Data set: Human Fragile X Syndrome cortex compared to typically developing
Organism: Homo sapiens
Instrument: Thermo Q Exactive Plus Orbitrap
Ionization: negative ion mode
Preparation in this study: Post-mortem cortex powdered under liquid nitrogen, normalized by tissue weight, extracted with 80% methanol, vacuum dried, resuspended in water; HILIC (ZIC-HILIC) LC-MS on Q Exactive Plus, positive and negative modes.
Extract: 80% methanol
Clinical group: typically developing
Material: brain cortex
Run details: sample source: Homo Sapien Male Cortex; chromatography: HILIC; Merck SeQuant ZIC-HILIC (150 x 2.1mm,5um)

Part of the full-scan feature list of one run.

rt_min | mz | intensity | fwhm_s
14.07 | 189.077 | 5.2e4 | 6
14.07 | 119.024 | 5.1e4 | 6
14.07 | 144.056 | 5.0e4 | 6
14.07 | 149.046 | 4.9e4 | 13
14.07 | 160.051 | 4.1e4 | 7
14.07 | 202.073 | 3.9e4 | 12
14.07 | 172.062 | 3.6e4 | 6
14.10 | 116.927 | 1.9e5 | 7
14.14 | 140.965 | 1.2e5 | 57
14.19 | 143.107 | 2.5e5 | 9
14.19 | 90.970 | 1.6e5 | 20
14.22 | 114.055 | 2.1e5 | 7
14.24 | 175.062 | 6.4e4 | 19
14.24 | 162.066 | 6.1e4 | 16
14.24 | 147.067 | 6.0e4 | 16
14.27 | 144.056 | 4.7e4 | 16
14.29 | 131.035 | 1.1e5 | 15
14.29 | 172.062 | 5.8e4 | 16
14.29 | 118.950 | 5.0e4 | 77
14.29 | 146.035 | 4.3e4 | 16
14.29 | 135.030 | 3.6e4 | 10
14.34 | 89.026 | 4.2e4 | 15
14.36 | 166.054 | 3.7e5 | 19
14.36 | 121.028 | 2.8e5 | 10
14.36 | 146.071 | 3.8e4 | 16
14.39 | 157.051 | 9.6e4 | 26
14.39 | 118.040 | 7.9e4 | 18
14.39 | 187.062 | 5.6e4 | 19
14.39 | 160.051 | 5.4e4 | 16
14.39 | 119.024 | 5.2e4 | 16
14.39 | 202.073 | 4.6e4 | 16
14.41 | 143.107 | 2.5e5 | 16
14.41 | 90.970 | 1.6e5 | 23
14.41 | 149.046 | 4.8e4 | 16
14.41 | 93.008 | 4.6e4 | 28
14.44 | 162.960 | 1.0e5 | 26
14.46 | 94.992 | 1.6e5 | 7
14.51 | 129.091 | 1.9e5 | 57
14.53 | 254.982 | 3.6e5 | 19
14.56 | 109.040 | 2.6e5 | 4
14.56 | 131.035 | 2.0e5 | 6
14.56 | 148.051 | 1.6e5 | 9
14.56 | 130.040 | 1.2e5 | 6
14.56 | 133.051 | 1.2e5 | 6
14.56 | 136.051 | 1.2e5 | 7
14.56 | 157.051 | 1.2e5 | 6
14.56 | 162.066 | 9.9e4 | 6
14.56 | 175.062 | 8.8e4 | 6
14.56 | 187.062 | 8.1e4 | 6
14.56 | 186.078 | 7.4e4 | 6
14.56 | 147.067 | 7.4e4 | 6
14.56 | 160.051 | 7.0e4 | 6
14.56 | 144.056 | 6.8e4 | 6
14.56 | 119.024 | 6.0e4 | 6
14.56 | 177.077 | 6.0e4 | 6
14.56 | 202.073 | 5.7e4 | 4
14.56 | 146.035 | 5.6e4 | 6
14.56 | 133.040 | 5.5e4 | 6
14.56 | 137.035 | 5.5e4 | 38
14.56 | 146.071 | 5.4e4 | 6
14.56 | 216.089 | 5.3e4 | 6
14.56 | 93.008 | 5.3e4 | 6
14.56 | 173.046 | 5.1e4 | 7
14.56 | 228.089 | 4.8e4 | 3
14.56 | 149.046 | 4.8e4 | 10
14.56 | 190.073 | 4.7e4 | 6
14.56 | 198.078 | 4.6e4 | 4
14.56 | 201.077 | 4.4e4 | 7
14.56 | 138.066 | 4.3e4 | 4
14.56 | 184.062 | 3.8e4 | 4
14.56 | 152.046 | 3.8e4 | 15
14.68 | 78.958 | 2.5e5 | 50
14.68 | 140.965 | 1.3e5 | 70
14.68 | 131.035 | 8.7e4 | 7
14.70 | 123.044 | 1.8e5 | 107
14.73 | 166.053 | 3.6e5 | 10
14.73 | 121.040 | 1.5e5 | 50
14.73 | 107.024 | 7.9e4 | 15
14.73 | 150.066 | 6.5e4 | 18
14.73 | 172.062 | 4.3e4 | 7
14.75 | 121.028 | 3.0e5 | 37
14.80 | 90.970 | 1.7e5 | 12
14.83 | 143.107 | 2.7e5 | 31
14.83 | 173.046 | 4.5e4 | 15
14.83 | 146.035 | 4.1e4 | 7
14.83 | 127.050 | 3.5e4 | 51
14.85 | 74.992 | 2.0e5 | 69
14.90 | 131.035 | 7.7e4 | 6
15.00 | 90.970 | 1.6e5 | 9
15.02 | 131.035 | 5.9e4 | 4
15.07 | 121.028 | 2.8e5 | 13
15.12 | 131.035 | 1.1e5 | 6
15.17 | 131.070 | 3.8e4 | 79
15.19 | 131.035 | 1.1e5 | 6
15.19 | 198.078 | 4.4e4 | 10
15.22 | 166.053 | 3.9e5 | 32
15.22 | 89.026 | 3.7e4 | 10
15.24 | 174.040 | 2.3e5 | 6
15.24 | 132.867 | 5.5e4 | 10
15.24 | 133.013 | 4.1e4 | 9
15.29 | 121.040 | 1.7e5 | 18
15.29 | 162.960 | 1.0e5 | 48
15.34 | 228.089 | 3.8e4 | 7
15.36 | 90.970 | 1.7e5 | 10
15.36 | 136.051 | 1.4e5 | 23
15.36 | 149.046 | 7.6e4 | 18
15.36 | 202.073 | 5.6e4 | 32
15.36 | 152.046 | 4.5e4 | 23
15.36 | 135.030 | 4.0e4 | 6
15.36 | 112.039 | 3.8e4 | 51
15.36 | 174.066 | 3.7e4 | 23
15.36 | 123.019 | 3.7e4 | 23
15.39 | 96.968 | 2.1e5 | 38
15.41 | 78.958 | 1.9e5 | 18
15.44 | 173.046 | 5.7e4 | 23
15.44 | 146.035 | 4.8e4 | 29
15.44 | 216.089 | 4.5e4 | 20
15.44 | 178.061 | 3.5e4 | 16
15.46 | 128.034 | 2.7e5 | 6
15.46 | 174.040 | 8.2e4 | 10
15.46 | 107.043 | 7.4e4 | 19
15.46 | 189.077 | 6.6e4 | 22
15.46 | 172.062 | 6.3e4 | 18
15.46 | 135.055 | 3.7e4 | 28
15.48 | 121.028 | 2.8e5 | 29
15.48 | 114.055 | 2.3e5 | 41
15.48 | 146.071 | 4.5e4 | 32
15.51 | 109.040 | 3.8e5 | 28
15.51 | 145.051 | 2.4e5 | 20
15.51 | 148.051 | 2.0e5 | 23
15.51 | 121.040 | 1.7e5 | 26
15.51 | 134.035 | 1.7e5 | 19
15.51 | 163.062 | 1.6e5 | 19
15.51 | 131.035 | 1.5e5 | 15
15.51 | 105.045 | 1.2e5 | 32
15.51 | 133.051 | 1.1e5 | 22
15.51 | 175.062 | 1.1e5 | 35
15.51 | 108.019 | 1.0e5 | 22
15.51 | 107.024 | 1.0e5 | 19
15.51 | 124.051 | 8.6e4 | 19
15.51 | 137.035 | 6.9e4 | 28
15.51 | 93.008 | 6.9e4 | 19
15.51 | 161.046 | 6.6e4 | 38
15.51 | 125.035 | 6.5e4 | 19
15.51 | 164.046 | 5.6e4 | 20
15.51 | 133.040 | 5.5e4 | 22
15.51 | 177.077 | 5.2e4 | 35
15.51 | 188.057 | 5.1e4 | 12
15.51 | 138.066 | 4.2e4 | 7
15.51 | 120.019 | 4.2e4 | 12
15.51 | 201.077 | 4.1e4 | 41
15.51 | 158.046 | 4.0e4 | 7
15.51 | 99.019 | 3.7e4 | 16
15.51 | 113.034 | 3.7e4 | 45
15.51 | 193.072 | 3.5e4 | 6
15.56 | 107.933 | 3.7e4 | 10
15.58 | 128.034 | 2.5e5 | 12
15.58 | 131.035 | 1.5e5 | 4
15.63 | 90.970 | 1.8e5 | 19
15.63 | 74.992 | 1.8e5 | 19
15.63 | 123.901 | 6.6e4 | 121
15.68 | 94.992 | 2.4e5 | 32
15.68 | 140.965 | 1.3e5 | 35
15.70 | 166.053 | 3.6e5 | 20
15.73 | 128.034 | 3.0e5 | 29
15.73 | 129.091 | 2.2e5 | 82
15.75 | 148.051 | 1.3e5 | 9
15.75 | 131.035 | 1.2e5 | 13
15.75 | 140.045 | 3.5e4 | 9
15.83 | 174.040 | 4.8e4 | 7
15.85 | 143.107 | 2.5e5 | 9
15.87 | 117.928 | 2.1e5 | 35
15.87 | 78.958 | 1.6e5 | 15
15.87 | 147.067 | 9.6e4 | 15
15.87 | 187.062 | 7.5e4 | 10
15.87 | 119.024 | 6.9e4 | 6
15.87 | 160.051 | 6.8e4 | 12
15.87 | 198.078 | 5.6e4 | 9
15.87 | 144.056 | 5.3e4 | 51
15.87 | 190.073 | 4.3e4 | 16
15.87 | 216.089 | 4.3e4 | 13
15.87 | 116.024 | 4.2e4 | 20
15.87 | 156.056 | 3.5e4 | 6
15.87 | 184.062 | 3.5e4 | 12
15.90 | 121.028 | 3.2e5 | 26
15.97 | 94.992 | 2.4e5 | 10
16.04 | 166.053 | 3.6e5 | 13
16.04 | 90.970 | 1.8e5 | 34
16.07 | 74.992 | 1.9e5 | 18
16.09 | 94.992 | 2.8e5 | 7
16.12 | 109.040 | 3.8e5 | 10
16.12 | 122.035 | 2.1e5 | 12
16.12 | 107.024 | 1.0e5 | 10
16.12 | 172.062 | 5.5e4 | 9
16.12 | 174.040 | 4.1e4 | 7
16.14 | 121.040 | 1.6e5 | 18
16.14 | 95.024 | 7.8e4 | 10
16.14 | 99.019 | 5.1e4 | 34
16.14 | 177.077 | 4.0e4 | 18
16.14 | 146.071 | 4.0e4 | 9
16.17 | 94.992 | 2.7e5 | 4
16.17 | 133.051 | 9.1e4 | 10
16.17 | 146.035 | 4.5e4 | 9
16.17 | 144.056 | 4.5e4 | 9
16.17 | 166.061 | 4.3e4 | 12
16.17 | 152.046 | 4.2e4 | 10
16.17 | 135.030 | 3.8e4 | 7
16.19 | 136.051 | 1.7e5 | 10
16.19 | 131.035 | 1.3e5 | 12
16.19 | 175.062 | 1.1e5 | 10
16.19 | 110.035 | 8.6e4 | 12
16.19 | 189.078 | 6.6e4 | 9
16.19 | 187.062 | 6.6e4 | 9
16.19 | 119.024 | 5.6e4 | 10
16.19 | 164.046 | 4.8e4 | 9
16.19 | 190.073 | 4.1e4 | 9
16.19 | 135.055 | 4.0e4 | 9
16.19 | 140.045 | 3.7e4 | 9
16.29 | 116.071 | 3.6e5 | 10
16.29 | 143.107 | 2.9e5 | 18
16.31 | 117.927 | 3.0e5 | 13
16.31 | 128.034 | 2.1e5 | 12
16.31 | 78.958 | 1.4e5 | 6
16.31 | 131.035 | 1.0e5 | 7
16.34 | 107.043 | 6.0e4 | 12
16.34 | 201.078 | 3.7e4 | 9
16.36 | 94.992 | 2.8e5 | 9
16.36 | 74.992 | 1.7e5 | 12
16.39 | 121.028 | 3.1e5 | 16
16.43 | 128.034 | 1.8e5 | 6
